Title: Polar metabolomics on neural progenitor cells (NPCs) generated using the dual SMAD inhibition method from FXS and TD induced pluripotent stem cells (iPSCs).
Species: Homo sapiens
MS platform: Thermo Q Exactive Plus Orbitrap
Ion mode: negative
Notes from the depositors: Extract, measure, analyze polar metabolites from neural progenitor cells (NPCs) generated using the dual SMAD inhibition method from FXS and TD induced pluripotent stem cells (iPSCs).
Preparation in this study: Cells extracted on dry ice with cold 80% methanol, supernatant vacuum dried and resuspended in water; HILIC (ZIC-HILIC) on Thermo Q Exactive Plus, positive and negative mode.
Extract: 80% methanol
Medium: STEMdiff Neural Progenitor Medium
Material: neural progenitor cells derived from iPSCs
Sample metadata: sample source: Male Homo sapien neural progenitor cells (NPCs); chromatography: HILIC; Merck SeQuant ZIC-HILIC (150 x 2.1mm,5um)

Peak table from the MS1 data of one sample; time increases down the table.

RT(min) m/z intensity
14.20 119.035 2.1e5
14.20 156.040 1.8e5
14.20 181.072 1.8e5
14.20 154.025 1.6e5
14.20 123.066 1.4e5
14.20 106.043 1.3e5
14.29 90.008 1.2e6
14.29 173.046 1.2e6
14.29 161.046 1.2e6
14.29 146.035 1.0e6
14.29 94.003 1.0e6
14.29 172.062 1.0e6
14.29 216.089 7.7e5
14.29 120.019 7.5e5
14.29 201.077 7.4e5
14.29 158.046 6.2e5
14.29 160.062 5.9e5
14.29 117.019 5.8e5
14.29 147.030 5.8e5
14.29 204.088 5.0e5
14.29 200.057 4.7e5
14.29 174.078 4.7e5
14.29 115.014 4.6e5
14.29 210.078 4.5e5
14.29 203.057 4.4e5
14.29 159.030 4.3e5
14.29 84.019 4.0e5
14.29 97.003 4.0e5
14.29 104.024 3.9e5
14.29 229.084 3.9e5
14.29 176.057 3.8e5
14.29 218.068 3.7e5
14.29 94.040 3.4e5
14.29 207.088 3.2e5
14.29 153.029 3.2e5
14.29 143.035 3.2e5
14.29 76.003 3.1e5
14.29 230.105 3.1e5
14.29 148.062 3.1e5
14.29 180.041 2.9e5
14.29 230.068 2.8e5
14.29 146.046 2.6e5
14.29 194.056 2.3e5
14.29 124.014 2.3e5
14.29 76.987 2.2e5
14.29 168.077 2.1e5
14.29 149.082 2.0e5
14.29 167.045 2.0e5
14.29 192.077 2.0e5
14.29 221.068 1.9e5
14.29 108.032 1.9e5
14.29 186.066 1.8e5
14.29 217.084 1.8e5
14.29 209.067 1.8e5
14.29 137.071 1.7e5
14.29 245.079 1.7e5
14.29 101.034 1.7e5
14.29 197.082 1.7e5
14.29 234.099 1.7e5
14.29 204.052 1.6e5
14.29 139.061 1.6e5
14.29 85.003 1.6e5
14.29 135.038 1.6e5
14.29 188.046 1.6e5
14.29 160.070 1.5e5
14.29 216.052 1.5e5
14.29 195.052 1.5e5
14.29 166.025 1.5e5
14.29 201.041 1.4e5
14.29 163.069 1.3e5
14.29 124.058 1.3e5
14.29 226.084 1.3e5
14.29 238.073 1.3e5
14.29 151.070 1.3e5
14.29 138.018 1.2e5
14.29 189.089 1.2e5
14.32 169.051 2.7e5
14.32 85.039 1.3e5
14.32 188.082 1.3e5
14.36 176.941 2.5e5
14.36 71.012 1.4e5
14.41 174.954 1.3e5
14.41 213.185 1.3e5
14.53 117.020 4.4e5
14.60 174.030 1.9e5
14.68 194.939 1.4e5
14.70 125.071 1.5e5
14.80 117.019 6.0e5
14.80 142.040 4.1e5
14.80 232.084 3.9e5
14.80 246.100 2.6e5
14.80 227.105 2.1e5
14.80 229.073 2.1e5
14.80 233.068 1.6e5
14.80 294.112 1.5e5
14.80 227.094 1.3e5
14.80 182.963 1.3e5
14.80 121.059 1.2e5
14.80 210.931 1.2e5
14.80 234.063 1.2e5
